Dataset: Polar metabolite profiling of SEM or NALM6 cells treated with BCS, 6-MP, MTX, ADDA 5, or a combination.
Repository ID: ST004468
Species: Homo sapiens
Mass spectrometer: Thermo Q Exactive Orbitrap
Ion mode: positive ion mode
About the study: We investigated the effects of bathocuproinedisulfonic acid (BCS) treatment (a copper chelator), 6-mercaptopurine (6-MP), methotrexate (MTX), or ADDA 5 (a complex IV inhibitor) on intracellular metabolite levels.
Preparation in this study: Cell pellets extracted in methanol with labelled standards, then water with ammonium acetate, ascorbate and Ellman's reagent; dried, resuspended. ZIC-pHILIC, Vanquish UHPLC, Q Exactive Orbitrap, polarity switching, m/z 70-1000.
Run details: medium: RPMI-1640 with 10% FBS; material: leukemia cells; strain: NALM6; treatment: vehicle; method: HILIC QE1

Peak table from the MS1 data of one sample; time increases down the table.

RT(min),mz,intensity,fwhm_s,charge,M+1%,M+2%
7.63,258.132,5.0e5,16,-,-,-
7.63,287.043,3.7e5,10,-,-,-
7.63,450.047,3.1e5,16,-,-,-
7.63,132.059,2.6e5,18,-,-,-
7.63,194.117,2.5e5,29,-,-,-
7.63,716.060,2.4e5,8,-,-,-
7.63,581.993,2.4e5,14,-,-,-
7.63,132.117,2.2e5,14,-,-,-
7.63,239.139,2.0e5,101,-,-,-
7.63,515.212,1.9e5,10,-,-,-
7.63,150.127,1.8e5,85,-,-,-
7.63,342.102,1.5e5,11,-,-,-
7.63,179.044,1.5e5,11,-,-,-
7.63,91.723,1.2e5,11,-,-,-
7.66,199.060,4.7e5,10,-,-,-
7.66,408.113,4.6e5,26,-,-,-
7.66,258.223,3.5e5,16,-,-,-
7.66,372.093,2.6e5,11,-,-,-
7.66,181.049,1.8e5,13,-,-,-
7.66,117.102,1.8e5,32,-,-,-
7.66,314.098,1.8e5,14,-,-,-
7.66,162.039,1.7e5,13,-,-,-
7.66,276.090,1.5e5,13,-,-,-
7.69,177.043,8.1e5,14,-,-,-
7.69,256.094,7.8e5,19,-,-,-
7.69,719.057,7.5e5,11,-,-,-
7.69,107.065,6.7e5,19,-,-,-
7.69,143.045,5.6e5,14,-,-,-
7.69,78.067,5.4e5,21,-,-,-
7.69,285.046,5.3e5,16,-,-,-
7.69,129.066,5.2e5,14,-,-,-
7.69,314.108,5.0e5,14,-,-,-
7.69,275.076,4.8e5,21,-,-,-
7.69,309.128,4.8e5,14,-,-,-
7.69,315.081,4.5e5,14,-,-,-
7.69,328.087,3.7e5,6,-,-,-
7.69,283.049,3.7e5,16,-,-,-
7.69,293.086,3.6e5,26,-,-,-
7.69,135.095,3.6e5,14,-,-,-
7.69,390.059,3.6e5,10,-,-,-
7.69,251.124,3.6e5,18,-,-,-
7.69,115.050,3.3e5,18,-,-,-
7.69,111.019,3.2e5,8,-,-,-
7.69,226.083,3.1e5,11,-,-,-
7.69,432.143,3.1e5,13,-,-,-
7.69,181.037,3.0e5,11,-,-,-
7.69,149.034,2.9e5,16,-,-,-
7.69,240.107,2.7e5,26,-,-,-
7.69,255.058,2.7e5,13,-,-,-
7.69,121.039,2.7e5,13,-,-,-
7.69,405.208,2.6e5,22,-,-,-
7.69,205.081,2.6e5,39,-,-,-
7.69,170.044,2.5e5,16,-,-,-
7.69,358.114,2.3e5,10,-,-,-
7.69,270.148,2.3e5,13,-,-,-
7.69,384.093,2.3e5,13,-,-,-
7.69,210.061,2.3e5,10,-,-,-
7.69,86.096,2.2e5,22,-,-,-
7.69,141.029,2.1e5,21,-,-,-
7.69,297.069,2.1e5,8,-,-,-
7.69,365.118,2.0e5,22,-,-,-
7.69,221.076,1.9e5,14,-,-,-
7.69,335.037,1.9e5,10,-,-,-
7.69,243.049,1.9e5,11,-,-,-
7.69,345.077,1.9e5,8,-,-,-
7.69,168.069,1.8e5,14,-,-,-
7.69,124.072,1.8e5,24,-,-,-
7.69,363.070,1.6e5,10,-,-,-
7.69,395.015,1.6e5,19,-,-,-
7.69,197.044,1.6e5,11,-,-,-
7.69,307.065,1.5e5,14,-,-,-
7.69,348.092,1.4e5,21,-,-,-
7.69,174.997,1.4e5,16,-,-,-
7.69,189.050,1.3e5,35,-,-,-
7.69,97.039,1.1e5,13,-,-,-
7.71,258.087,7.3e5,14,-,-,-
7.71,342.044,7.3e5,11,-,-,-
7.71,132.080,7.2e5,11,-,-,-
7.71,132.083,5.7e5,11,-,-,-
7.71,132.061,5.0e5,19,-,-,-
7.71,393.049,4.5e5,11,-,-,-
7.71,442.059,4.0e5,16,-,-,-
7.71,132.036,3.8e5,13,-,-,-
7.71,322.113,3.7e5,16,-,-,-
7.71,204.063,3.4e5,13,-,-,-
7.71,714.064,3.3e5,13,-,-,-
7.71,328.109,3.3e5,27,-,-,-
7.71,98.984,3.2e5,16,-,-,-
7.71,355.067,3.2e5,16,-,-,-
7.71,395.046,3.1e5,14,-,-,-
7.71,304.113,2.7e5,11,-,-,-
7.71,389.179,2.7e5,10,-,-,-
7.71,350.107,2.7e5,18,-,-,-
7.71,721.053,2.6e5,11,-,-,-
7.71,256.104,2.5e5,13,-,-,-
7.71,72.081,2.4e5,16,-,-,-
7.71,261.060,2.3e5,11,-,-,-
7.71,396.113,2.2e5,14,-,-,-
7.71,214.090,2.1e5,69,-,-,-
7.71,159.051,2.1e5,19,-,-,-
7.71,156.076,2.0e5,32,-,-,-
7.71,307.113,2.0e5,14,-,-,-
7.71,376.135,1.7e5,22,-,-,-
7.71,233.065,1.5e5,13,-,-,-
7.71,356.167,1.4e5,11,-,-,-
7.71,290.240,1.3e5,47,-,-,-
7.71,335.108,1.0e5,11,-,-,-
7.77,272.076,3.6e5,10,-,-,-
7.77,334.124,3.5e5,16,-,-,-
7.77,203.056,3.3e5,14,-,-,-
7.77,428.093,2.5e5,13,-,-,-
7.77,178.122,1.9e5,22,-,-,-
7.77,393.102,1.9e5,13,-,-,-
7.77,352.123,1.7e5,66,-,-,-
7.77,344.058,1.4e5,22,-,-,-
7.77,345.092,1.4e5,16,-,-,-
7.77,431.112,1.3e5,14,-,-,-
7.77,106.086,1.3e5,14,-,-,-
7.77,172.133,1.1e5,19,-,-,-
7.77,123.988,1.1e5,10,-,-,-
7.79,336.091,7.8e5,47,-,-,-
7.79,111.091,7.0e5,24,-,-,-
7.79,189.196,6.1e5,16,-,-,-
7.79,113.034,6.0e5,11,-,-,-
7.79,290.086,5.7e5,14,-,-,-
7.79,173.055,5.3e5,16,-,-,-
7.79,141.999,4.4e5,19,-,-,-
7.79,383.012,3.7e5,8,-,-,-
7.79,223.092,3.0e5,22,-,-,-
7.79,284.106,2.8e5,6,-,-,-
7.79,322.124,2.1e5,10,-,-,-
7.79,414.060,1.4e5,10,-,-,-
7.79,415.097,1.4e5,19,-,-,-
7.79,202.180,1.2e5,19,-,-,-
7.82,518.256,6.4e5,26,-,-,-
7.82,228.110,6.2e5,13,-,-,-
7.82,249.119,2.2e5,10,-,-,-
7.82,213.048,2.1e5,11,-,-,-
7.82,428.384,1.8e5,16,-,-,-
7.82,410.373,1.6e5,14,-,-,-
7.82,503.230,1.5e5,11,-,-,-
7.82,248.035,1.1e5,11,-,-,-
7.82,138.091,1.1e5,18,-,-,-
7.82,412.389,1.1e5,16,-,-,-
7.82,361.124,8.0e4,14,-,-,-
7.88,393.290,8.7e4,18,-,-,-
7.90,352.321,1.2e5,18,-,-,-
7.93,706.009,7.1e5,10,1,34,11
7.93,419.081,3.8e5,18,-,-,-
7.93,386.162,1.9e5,14,-,-,-
7.93,428.036,1.4e5,11,-,-,-
7.93,147.055,8.2e4,10,-,-,-
7.93,154.061,6.3e4,10,-,-,-
7.96,243.097,5.9e5,26,-,-,-
7.96,105.110,5.1e5,21,-,-,-
7.96,686.097,4.6e5,10,-,-,-
7.96,73.790,4.0e5,8,-,-,-
7.96,147.068,3.3e5,24,-,-,-
7.96,337.135,2.9e5,6,-,-,-
7.96,542.068,2.8e5,10,-,-,-
7.96,73.789,2.6e5,8,-,-,-
7.96,379.087,2.4e5,11,-,-,-
7.96,582.989,2.3e5,21,-,-,-
7.96,461.358,2.3e5,16,-,-,-
7.96,437.092,2.2e5,34,-,-,-
7.96,130.043,2.0e5,21,-,-,-
7.96,160.097,1.4e5,15,-,-,-
7.96,436.222,1.3e5,11,-,-,-
7.96,229.199,1.3e5,8,-,-,-
7.96,239.148,1.3e5,13,-,-,-
7.96,260.185,1.1e5,18,-,-,-
7.96,445.382,1.1e5,13,-,-,-
7.96,276.195,1.0e5,16,-,-,-
7.96,198.148,9.2e4,10,-,-,-
7.96,265.111,7.6e4,11,-,-,-
7.96,278.121,7.5e4,15,-,-,-
8.01,233.113,7.9e4,26,-,-,-
8.01,172.141,6.8e4,10,-,-,-
8.04,191.040,1.8e5,10,-,-,-
8.06,130.044,6.8e5,14,-,-,-
8.06,130.054,6.8e5,6,-,-,-
8.06,110.027,6.3e5,23,-,-,-
8.06,201.050,6.1e5,19,-,-,-
8.06,127.025,4.8e5,16,1,17,-
8.06,147.123,3.5e5,8,-,-,-
8.06,183.040,3.4e5,21,-,-,-
8.06,169.985,3.2e5,8,-,-,-
8.06,151.048,2.6e5,15,-,-,-
8.06,108.011,2.4e5,23,-,-,-
8.06,130.089,2.1e5,8,-,-,-
8.06,222.060,2.0e5,19,-,-,-
8.06,167.154,1.2e5,21,-,-,-
8.06,706.128,1.1e5,13,-,-,-
8.06,228.232,1.1e5,27,-,-,-
8.06,131.085,1.1e5,26,-,-,-
8.06,151.086,9.9e4,10,-,-,-
8.09,168.085,1.5e5,56,-,-,-
8.09,335.107,7.7e4,10,-,-,-
8.14,124.093,4.0e5,13,-,-,-
8.14,196.119,3.7e5,50,-,-,-
8.14,124.094,3.5e5,22,-,-,-
8.14,124.076,1.9e5,11,-,-,-
8.17,128.017,8.2e5,16,-,-,-
8.17,132.054,8.1e5,19,-,-,-
8.17,148.004,7.3e5,14,-,-,-
8.17,251.036,5.8e5,14,-,-,-
8.17,167.048,3.8e5,14,-,-,-
8.17,147.065,3.4e5,10,-,-,-
8.17,147.086,2.7e5,16,-,-,-
8.17,476.070,2.1e5,16,-,-,-
8.17,130.041,2.0e5,18,-,-,-
8.17,143.048,1.9e5,11,-,-,-
8.17,130.058,1.8e5,11,-,-,-
8.17,398.032,1.8e5,11,-,-,-
8.17,523.046,1.6e5,8,-,-,-
8.17,147.095,1.6e5,23,-,-,-
8.17,186.095,1.6e5,31,-,-,-
8.17,132.056,1.4e5,18,-,-,-
8.17,127.021,1.4e5,13,-,-,-
8.17,178.049,1.4e5,23,-,-,-
8.17,221.003,1.3e5,13,-,-,-
8.17,433.331,1.2e5,18,-,-,-
8.17,196.006,9.9e4,32,-,-,-
8.17,135.055,8.9e4,21,-,-,-
8.20,124.081,6.0e5,24,-,-,-
8.20,259.092,2.8e5,22,-,-,-
8.20,153.029,1.3e5,8,-,-,-
8.20,139.074,1.3e5,16,-,-,-
8.20,322.113,1.2e5,24,-,-,-
8.20,126.066,1.2e5,40,-,-,-
8.20,301.114,1.1e5,8,-,-,-
8.20,403.118,9.5e4,21,-,-,-
8.20,107.060,8.2e4,23,-,-,-
8.22,130.045,7.7e5,11,-,-,-
8.22,219.061,5.2e5,21,-,-,-
8.22,216.050,1.8e5,24,-,-,-
8.22,307.113,1.7e5,22,-,-,-
8.22,320.060,1.2e5,13,-,-,-
8.25,360.061,7.0e5,10,-,-,-
8.25,144.982,6.9e5,19,-,-,-
8.25,231.097,6.0e5,22,-,-,-
8.25,277.102,4.7e5,21,-,-,-
8.25,131.047,4.3e5,21,-,-,-
8.25,190.071,4.1e5,19,-,-,-
8.25,290.086,4.1e5,13,-,-,-
8.25,147.029,3.6e5,18,-,-,-
8.25,146.980,3.1e5,18,-,-,-
8.25,364.124,2.7e5,16,-,-,-
8.25,405.113,2.4e5,14,-,-,-
8.25,366.066,2.2e5,16,-,-,-
8.25,147.125,2.2e5,24,-,-,-
8.25,365.082,2.2e5,13,-,-,-
8.25,377.029,1.9e5,14,-,-,-
8.25,287.087,1.7e5,14,-,-,-
8.25,233.084,1.5e5,14,-,-,-
8.25,435.019,1.4e5,14,-,-,-
8.25,261.108,1.4e5,24,-,-,-
8.25,310.076,1.4e5,11,-,-,-
8.25,363.103,1.4e5,10,-,-,-
8.25,351.103,1.3e5,22,-,-,-
8.25,271.044,1.3e5,8,-,-,-
8.25,157.133,1.1e5,29,-,-,-
8.25,356.082,1.1e5,8,-,-,-
8.25,197.103,9.8e4,29,-,-,-
8.25,215.102,8.3e4,16,-,-,-
8.28,378.083,8.0e5,13,-,-,-
8.28,382.042,4.0e5,10,-,-,-
8.28,419.112,8.4e4,14,-,-,-
8.30,291.082,6.7e5,14,-,-,-
8.30,215.066,6.4e5,14,-,-,-
8.30,266.087,6.3e5,14,-,-,-
8.30,192.086,5.7e5,14,-,-,-
8.30,394.078,5.7e5,21,-,-,-
8.30,209.076,5.6e5,16,-,-,-
8.30,365.105,5.4e5,13,-,-,-
8.30,351.043,5.3e5,11,-,-,-
8.30,276.071,5.1e5,30,-,-,-
8.30,537.041,4.7e5,10,-,-,-
8.30,248.076,4.6e5,16,-,-,-
8.30,95.013,4.5e5,14,-,-,-
8.30,232.042,4.5e5,13,-,-,-
8.30,626.978,4.2e5,13,-,-,-
8.30,363.114,4.2e5,11,-,-,-
8.30,493.110,3.8e5,10,-,-,-
8.30,305.097,3.7e5,18,-,-,-
8.30,517.130,3.7e5,18,-,-,-
8.30,224.076,3.6e5,26,-,-,-
8.30,350.108,3.5e5,6,-,-,-
8.30,264.071,3.4e5,24,-,-,-
8.30,541.140,3.4e5,10,-,-,-
8.30,381.113,3.3e5,19,-,-,-
8.30,352.087,3.0e5,19,-,-,-
8.30,219.097,3.0e5,32,-,-,-
8.30,334.076,3.0e5,18,-,-,-
8.30,199.021,2.9e5,10,-,-,-
8.30,324.092,2.7e5,26,-,-,-
8.30,311.050,2.4e5,10,-,-,-
8.30,399.012,2.4e5,11,-,-,-
8.30,319.063,2.4e5,18,-,-,-
8.30,377.087,2.3e5,11,-,-,-
8.30,181.060,2.3e5,26,-,-,-
8.30,337.030,2.2e5,11,-,-,-
8.30,267.061,2.2e5,16,-,-,-
8.30,304.113,2.1e5,8,-,-,-
8.30,344.073,2.0e5,21,-,-,-
8.30,246.060,2.0e5,43,-,-,-
8.30,208.045,2.0e5,10,-,-,-
8.30,377.118,2.0e5,29,-,-,-
8.30,361.123,1.9e5,22,-,-,-
8.30,360.150,1.8e5,21,-,-,-
8.30,147.088,1.8e5,26,-,-,-
8.30,145.060,1.8e5,16,-,-,-
8.30,288.071,1.7e5,18,-,-,-
8.30,344.097,1.7e5,34,-,-,-
8.30,272.087,1.6e5,16,-,-,-
8.30,389.032,1.6e5,14,-,-,-
8.30,423.124,1.6e5,21,-,-,-
8.30,331.113,1.6e5,16,-,-,-
8.30,348.092,1.5e5,18,-,-,-
8.30,163.071,1.5e5,27,-,-,-
8.30,151.050,1.4e5,13,-,-,-
8.30,199.071,1.4e5,27,-,-,-
8.30,331.077,1.4e5,10,-,-,-
8.30,274.055,1.4e5,29,-,-,-
8.30,362.108,1.4e5,32,-,-,-
8.30,230.027,1.4e5,14,-,-,-
8.30,454.118,1.4e5,13,-,-,-
8.30,395.027,1.4e5,13,-,-,-
8.30,434.092,1.3e5,10,-,-,-
8.30,204.069,1.3e5,13,-,-,-
8.30,187.071,1.3e5,16,-,-,-
8.30,359.108,1.3e5,18,-,-,-
8.30,159.029,1.3e5,16,-,-,-
8.30,452.103,1.2e5,27,-,-,-
8.30,376.087,1.2e5,13,-,-,-
8.30,408.113,1.2e5,24,-,-,-
8.30,170.044,1.1e5,13,-,-,-
8.30,392.118,1.1e5,16,-,-,-
8.33,235.092,2.0e5,8,-,-,-
8.33,237.006,1.6e5,13,-,-,-
8.33,137.082,1.4e5,35,-,-,-
8.33,202.108,1.3e5,45,-,-,-
8.33,85.076,1.3e5,27,-,-,-
8.33,430.064,1.1e5,8,-,-,-
8.36,202.071,7.3e5,21,-,-,-
8.36,370.097,6.7e5,19,-,-,-
8.36,386.092,6.5e5,19,-,-,-
8.36,353.071,4.9e5,14,-,-,-
8.36,384.077,4.8e5,14,-,-,-
8.36,129.018,4.3e5,21,-,-,-
8.36,227.066,4.1e5,13,-,-,-
8.36,197.055,3.4e5,16,-,-,-
8.36,375.051,2.7e5,27,-,-,-
8.36,124.050,2.4e5,21,-,-,-
8.36,123.079,2.4e5,31,-,-,-
8.36,208.081,1.6e5,16,-,-,-
8.36,277.055,1.6e5,10,-,-,-
8.36,320.108,1.5e5,14,-,-,-
8.36,335.060,1.4e5,13,-,-,-
8.36,332.060,1.3e5,18,-,-,-
8.38,369.085,7.3e5,19,1,22,-
8.38,498.108,7.1e5,13,-,-,-
8.38,194.066,6.7e5,22,-,-,-
8.38,230.066,5.5e5,21,-,-,-
8.38,290.098,5.5e5,13,-,-,-
8.38,339.103,5.3e5,13,-,-,-
8.38,178.071,5.0e5,13,-,-,-
8.38,88.039,4.6e5,13,-,-,-
8.38,303.082,4.5e5,14,-,-,-
8.38,234.060,3.9e5,24,-,-,-
8.38,393.102,3.8e5,30,-,-,-
8.38,231.061,3.6e5,18,-,-,-
8.38,86.060,3.3e5,29,-,-,-
8.38,389.011,3.3e5,16,-,-,-
8.38,236.076,3.1e5,19,-,-,-
8.38,252.107,3.0e5,29,-,-,-
8.38,179.045,2.9e5,19,-,-,-
8.38,361.085,2.9e5,11,-,-,-
8.38,308.097,2.8e5,19,-,-,-
8.38,333.044,2.8e5,16,-,-,-
8.38,249.071,2.7e5,21,-,-,-
8.38,316.065,2.7e5,14,-,-,-
8.38,391.048,2.7e5,14,-,-,-
8.38,229.081,2.6e5,29,-,-,-
8.38,285.069,2.4e5,11,-,-,-
8.38,508.109,2.4e5,14,-,-,-
8.38,74.024,2.3e5,14,-,-,-
8.38,113.023,2.3e5,27,-,-,-
8.38,323.108,2.2e5,21,-,-,-
8.38,340.087,2.2e5,34,-,-,-
8.38,115.050,2.1e5,22,-,-,-
8.38,181.990,2.0e5,39,-,-,-
8.38,271.092,1.5e5,19,-,-,-
8.38,312.092,1.3e5,22,-,-,-
8.38,349.087,1.3e5,13,-,-,-
8.38,378.103,1.3e5,14,-,-,-
8.38,136.021,1.2e5,47,-,-,-
8.38,243.061,1.2e5,11,-,-,-
8.38,118.050,1.2e5,10,-,-,-
8.38,200.184,1.1e5,37,-,-,-
